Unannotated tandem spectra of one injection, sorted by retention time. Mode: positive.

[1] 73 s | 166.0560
'148.0351' '82'
'135.0902' '88'
'122.0249' '68'
'121.0843' '62'
'121.0791' '65'
'120.0865' '521'
'120.0793' '863'
'104.0665' '72'
'104.0571' '72'
'103.0551' '999'
'102.0524' '74'
'102.0475' '85'
'93.0682' '111'
'91.0563' '80'
'84.9670' '129'
'84.9607' '97'
'80.0586' '57'
'77.0371' '142'

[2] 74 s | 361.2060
'315.1236' '68'
'291.8846' '90'
'262.1158' '76'
'244.1183' '999'
'220.1183' '92'
'202.1118' '259'
'184.0905' '231'
'180.1022' '106'
'177.0163' '84'
'156.0303' '73'
'143.1188' '111'
'141.9402' '73'
'132.0543' '68'
'128.0754' '98'
'100.1128' '384'
'100.1077' '119'
'83.0880' '103'
'72.0866' '68'

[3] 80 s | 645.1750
'489.9076' '72'
'466.0625' '54'
'409.9082' '125'
'405.4659' '78'
'365.1412' '72'
'353.1779' '78'
'353.0527' '84'
'350.0107' '60'
'338.1345' '60'
'335.0943' '93'
'334.0962' '999'
'324.0792' '60'
'276.1423' '63'
'253.1109' '75'
'246.0815' '54'
'239.1028' '54'
'213.1332' '146'
'185.0419' '54'

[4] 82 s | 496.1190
'478.2426' '249'
'469.1413' '226'
'469.0685' '554'
'443.7854' '226'
'434.1640' '271'
'405.1614' '226'
'374.1194' '215'
'363.0813' '249'
'356.9019' '644'
'353.9003' '463'
'347.1062' '999'
'347.0936' '506'
'345.0620' '226'
'334.0921' '237'
'298.0631' '203'
'230.0674' '226'
'132.0499' '226'
'102.9927' '429'

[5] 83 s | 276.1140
'258.1385' '164'
'230.1398' '999'
'212.1286' '418'
'164.1099' '174'
'161.0681' '132'
'143.0599' '298'
'140.1077' '117'
'128.1083' '202'
'127.0417' '122'
'114.0544' '95'
'112.0452' '204'
'112.0371' '170'
'98.0964' '88'
'97.0297' '161'
'88.0398' '155'
'87.0330' '198'
'86.0961' '106'
'85.0298' '79'

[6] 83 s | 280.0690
'260.1127' '47'
'244.1196' '87'
'216.9842' '49'
'210.0495' '49'
'203.0503' '47'
'202.0497' '999'
'201.0521' '187'
'201.0393' '253'
'174.9639' '45'
'174.0627' '74'
'151.0901' '45'
'147.0430' '45'
'136.0622' '45'
'128.9714' '63'
'120.0863' '65'
'120.0760' '85'
'117.0210' '43'
'102.0616' '69'

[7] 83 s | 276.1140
'230.1475' '489'
'230.1379' '966'
'213.1395' '140'
'212.1283' '999'
'194.1232' '141'
'170.1219' '176'
'168.1014' '147'
'164.1128' '313'
'161.0658' '286'
'156.0683' '162'
'143.0606' '283'
'138.0535' '198'
'128.1098' '219'
'112.0410' '661'
'97.0272' '426'
'88.0391' '584'
'87.0303' '154'
'86.0950' '330'

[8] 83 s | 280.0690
'232.1288' '53'
'202.0516' '999'
'201.0472' '380'
'187.0815' '51'
'185.0655' '44'
'177.0790' '78'
'175.9277' '58'
'173.0545' '106'
'157.9979' '63'
'145.0573' '60'
'136.0680' '116'
'136.0583' '102'
'131.0621' '67'
'119.0396' '46'
'114.0550' '74'
'110.0461' '48'
'99.0519' '42'
'82.0712' '97'

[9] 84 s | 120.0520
'118.0641' '129'
'118.0580' '30'
'117.0597' '28'
'104.0691' '28'
'104.0599' '29'
'103.0559' '948'
'102.0492' '224'
'101.0432' '35'
'93.0541' '30'
'92.0509' '26'
'91.0557' '710'
'77.0403' '999'
'60.9868' '34'
'60.9833' '27'
'50.0132' '28'

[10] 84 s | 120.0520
'118.0676' '35'
'104.0659' '63'
'104.0593' '70'
'103.0599' '344'
'103.0541' '708'
'102.0444' '142'
'101.0379' '37'
'94.0786' '35'
'93.0718' '39'
'93.0391' '62'
'91.0556' '442'
'78.0467' '37'
'77.0400' '999'
'60.9911' '39'
'60.9863' '37'
'50.0207' '56'

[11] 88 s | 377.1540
'341.1915' '85'
'309.0865' '60'
'279.0948' '999'
'257.1752' '70'
'242.0729' '123'
'240.0987' '73'
'235.0162' '63'
'233.0958' '83'
'213.1252' '60'
'211.1120' '78'
'207.1145' '65'
'201.0607' '90'
'201.0394' '70'
'177.0222' '80'
'170.0521' '58'
'169.9692' '63'
'158.1228' '108'
'83.0898' '55'

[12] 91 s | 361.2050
'262.1293' '103'
'245.1190' '48'
'244.1202' '999'
'202.1049' '77'
'184.0986' '89'
'153.0560' '62'
'128.0723' '92'
'124.0810' '36'
'101.1208' '39'
'100.1173' '271'
'100.1116' '653'
'83.0889' '138'
'83.0826' '54'

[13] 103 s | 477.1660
'460.1754' '76'
'434.1956' '140'
'363.1066' '51'
'319.1256' '51'
'254.1456' '47'
'188.1468' '97'
'167.0845' '113'
'166.0912' '403'
'166.0835' '411'
'132.0482' '210'
'131.0459' '43'
'123.0475' '68'
'121.0914' '101'
'120.0807' '999'
'119.0831' '45'
'104.0571' '45'
'103.0573' '115'
'82.0353' '49'

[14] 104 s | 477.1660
'434.2117' '31'
'389.8441' '31'
'356.0271' '33'
'315.1101' '35'
'307.0428' '52'
'305.0882' '88'
'298.0428' '53'
'282.0760' '33'
'174.0603' '35'
'167.0969' '59'
'166.0861' '327'
'149.0588' '45'
'132.0561' '49'
'131.0490' '51'
'120.0911' '168'
'120.0810' '999'
'117.9557' '63'
'107.0442' '33'

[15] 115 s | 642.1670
'470.0687' '50'
'443.0886' '52'
'425.1236' '60'
'411.0824' '215'
'410.0933' '322'
'410.0779' '999'
'398.0420' '56'
'368.1567' '149'
'299.6716' '66'
'266.0183' '72'
'261.0203' '54'
'219.0170' '184'
'200.0411' '52'
'132.0604' '143'
'132.0486' '366'
'132.0424' '355'
'124.0522' '52'
'123.0442' '359'

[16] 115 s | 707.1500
'622.0137' '50'
'525.0482' '58'
'482.0730' '46'
'468.9749' '44'
'410.0706' '124'
'397.0814' '100'
'396.0622' '999'
'275.9910' '64'
'266.0406' '48'
'265.0359' '197'
'265.0238' '160'
'265.0083' '42'
'236.9891' '46'
'219.0197' '133'
'206.0140' '62'
'204.9977' '70'
'158.9961' '102'
'144.9818' '102'

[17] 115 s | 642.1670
'470.1852' '85'
'412.0644' '58'
'411.1014' '58'
'411.0829' '87'
'410.0869' '951'
'410.0695' '601'
'396.1881' '98'
'375.1312' '130'
'350.0546' '145'
'339.0665' '58'
'318.6697' '76'
'279.0978' '58'
'219.0230' '318'
'133.0477' '65'
'132.0532' '228'
'132.0452' '999'
'123.0478' '151'
'123.0405' '160'

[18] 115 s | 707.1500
'490.1460' '63'
'443.0244' '54'
'413.0681' '50'
'411.0844' '63'
'410.0619' '84'
'397.9473' '90'
'397.0576' '69'
'396.0607' '999'
'329.0798' '115'
'322.0445' '96'
'290.0414' '186'
'277.0058' '56'
'265.0307' '300'
'265.0162' '85'
'219.0238' '171'
'204.9989' '127'
'159.0094' '52'
'158.9959' '85'

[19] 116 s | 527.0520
'508.2399' '91'
'486.1496' '152'
'379.0340' '162'
'378.0208' '243'
'370.9225' '78'
'365.1479' '71'
'347.0457' '84'
'281.1568' '274'
'276.9864' '126'
'275.9948' '999'
'272.0062' '165'
'233.9863' '135'
'181.9664' '94'
'166.0898' '110'
'143.1461' '113'
'132.0415' '130'
'124.0508' '81'
'123.0489' '256'

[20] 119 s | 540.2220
'523.2036' '111'
'522.2333' '84'
'522.2158' '88'
'448.1127' '267'
'422.0629' '81'
'406.2074' '81'
'386.9876' '78'
'363.0909' '93'
'297.9189' '204'
'262.1769' '225'
'262.1638' '525'
'255.1472' '135'
'244.1644' '191'
'244.1524' '999'
'211.0730' '90'
'142.0904' '195'
'118.0969' '195'
'118.0847' '258'

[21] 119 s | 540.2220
'486.2110' '70'
'470.1372' '115'
'338.0694' '85'
'300.0675' '97'
'263.1605' '103'
'262.1808' '112'
'262.1691' '444'
'262.1317' '139'
'245.1588' '209'
'245.0518' '73'
'244.1549' '999'
'244.1459' '239'
'243.0651' '73'
'214.1435' '130'
'185.0164' '76'
'132.0409' '82'
'118.0922' '105'
'118.0859' '359'

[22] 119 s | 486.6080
'411.0747' '100'
'410.0763' '239'
'351.0494' '66'
'350.0700' '99'
'350.0530' '130'
'290.0359' '66'
'230.0197' '91'
'221.0252' '79'
'219.0328' '64'
'219.0198' '443'
'202.0095' '78'
'160.0236' '68'
'158.9979' '210'
'132.0501' '352'
'132.0432' '999'
'123.0521' '132'
'123.0452' '174'
'123.0388' '63'

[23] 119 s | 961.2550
'961.2612' '58'
'785.1112' '62'
'760.1828' '80'
'757.5982' '76'
'651.1539' '363'
'650.1381' '999'
'630.0157' '50'
'593.1722' '54'
'537.5656' '46'
'530.0808' '66'
'519.1022' '52'
'459.0841' '48'
'459.0702' '72'
'410.0719' '42'
'399.0613' '52'
'365.0309' '42'
'343.0652' '104'
'298.1420' '58'

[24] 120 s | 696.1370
'650.1465' '293'
'524.8985' '98'
'517.1486' '120'
'512.0856' '131'
'459.0927' '128'
'413.1040' '87'
'411.0620' '78'
'400.0703' '162'
'400.0478' '140'
'399.0631' '999'
'396.0653' '497'
'396.0449' '142'
'379.0472' '95'
'355.0103' '120'
'339.0533' '81'
'320.0276' '126'
'265.0237' '156'
'98.9846' '128'

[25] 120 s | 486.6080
'423.1499' '45'
'410.0800' '196'
'410.0569' '42'
'409.1876' '38'
'350.0531' '237'
'305.0938' '59'
'291.0480' '50'
'290.0395' '254'
'269.1213' '36'
'256.0949' '64'
'220.0266' '51'
'219.0207' '500'
'159.0056' '81'
'158.9964' '215'
'133.0452' '50'
'132.0451' '999'
'123.0500' '188'
'123.0425' '158'

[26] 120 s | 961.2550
'961.2602' '86'
'952.3058' '58'
'917.3945' '73'
'857.1789' '98'
'811.7196' '119'
'747.0228' '61'
'654.1142' '58'
'651.1510' '64'
'650.1373' '999'
'638.5615' '98'
'633.5938' '86'
'506.0852' '122'
'486.0604' '55'
'399.0558' '174'

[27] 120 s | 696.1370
'651.1735' '72'
'650.1360' '95'
'501.0990' '88'
'410.0750' '182'
'400.0641' '140'
'399.0807' '310'
'399.0573' '999'
'396.0760' '90'
'396.0614' '130'
'386.0318' '92'
'379.3510' '72'
'318.0009' '81'
'287.9039' '72'
'265.0215' '112'
'255.0048' '101'
'219.0283' '83'
'158.9955' '187'
'157.0460' '70'

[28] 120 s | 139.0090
'122.0260' '59'
'121.0337' '270'
'121.0283' '907'
'95.0486' '249'
'95.0415' '54'
'94.0388' '54'
'93.0439' '140'
'93.0328' '761'
'82.0507' '59'
'80.9704' '113'
'80.9450' '101'
'78.0509' '54'
'77.0448' '529'
'77.0376' '999'
'65.0345' '71'
'57.9431' '65'
'57.9368' '65'

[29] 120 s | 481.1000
'410.1748' '70'
'353.1744' '141'
'350.0777' '220'
'350.0571' '136'
'341.0830' '83'
'339.0488' '198'
'297.1427' '75'
'290.0358' '204'
'258.1514' '92'
'235.1142' '116'
'219.0140' '178'
'171.0033' '66'
'159.0033' '125'
'158.9914' '99'
'157.0665' '66'
'135.0809' '119'
'133.0457' '79'
'132.0450' '999'

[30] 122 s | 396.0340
'379.1990' '90'
'277.0150' '162'
'276.0034' '108'
'254.0886' '103'
'222.1367' '204'
'215.9671' '83'
'214.1463' '97'
'211.1487' '99'
'205.0036' '144'
'201.0078' '283'
'166.0167' '171'
'158.9982' '999'
'152.9860' '101'
'144.9909' '88'
'144.9818' '410'
'132.0725' '110'
'110.9802' '112'
'98.9749' '178'

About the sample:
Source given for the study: cover crops
Preparation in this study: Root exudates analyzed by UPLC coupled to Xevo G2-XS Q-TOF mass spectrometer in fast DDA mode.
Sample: material: root exudate
Study: CoverCrop RootExudates LCMS/MS DDA
